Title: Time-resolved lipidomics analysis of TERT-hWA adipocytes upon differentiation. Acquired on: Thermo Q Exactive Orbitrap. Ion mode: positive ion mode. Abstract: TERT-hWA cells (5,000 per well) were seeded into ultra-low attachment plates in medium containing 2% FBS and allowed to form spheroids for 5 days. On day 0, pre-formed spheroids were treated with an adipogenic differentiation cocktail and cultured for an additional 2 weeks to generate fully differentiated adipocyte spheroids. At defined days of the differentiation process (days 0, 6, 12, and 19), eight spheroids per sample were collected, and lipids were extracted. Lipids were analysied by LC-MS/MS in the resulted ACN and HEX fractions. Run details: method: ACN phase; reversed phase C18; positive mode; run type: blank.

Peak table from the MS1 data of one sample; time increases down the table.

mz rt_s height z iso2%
260.1498 1807 1.1e5 - -
400.8848 1807 6.9e4 - -
267.2687 1807 5.4e4 - -
347.8905 1807 5.2e4 - -
288.2172 1809 6.9e4 - -
336.2384 1809 5.0e4 - -
349.2373 1812 6.5e4 - -
323.1822 1812 5.5e4 - -
371.8852 1814 5.3e4 - -
271.1897 1817 7.9e4 - -
702.5372 1817 6.7e4 - -
304.2125 1817 5.5e4 - -
297.2059 1817 5.4e4 - -
308.9406 1820 1.2e5 - -
271.1533 1820 9.9e4 - -
672.5264 1820 6.5e4 - -
322.2957 1820 6.0e4 - -
372.0664 1820 5.4e4 - -
571.4620 1822 1.1e5 - -
385.1543 1822 9.8e4 - -
588.5531 1822 5.5e4 - -
493.4451 1822 5.5e4 - -
284.3315 1822 5.1e4 - -
601.4721 1825 5.9e4 - -
290.2775 1825 4.8e4 - -
463.1317 1828 7.4e4 - -
387.1363 1828 5.2e4 - -
276.1447 1830 7.1e4 - -
538.8006 1830 6.7e4 - -
264.9102 1833 5.6e4 - -
427.8472 1836 8.1e4 - -
626.2129 1836 6.9e4 - -
334.8375 1836 5.0e4 - -
477.3332 1836 4.6e4 - -
628.1941 1838 7.1e4 - -
323.1470 1841 1.2e5 - -
538.1462 1841 6.6e4 - -
276.2619 1841 5.9e4 - -
320.8718 1841 5.1e4 - -
360.2017 1841 5.0e4 - -
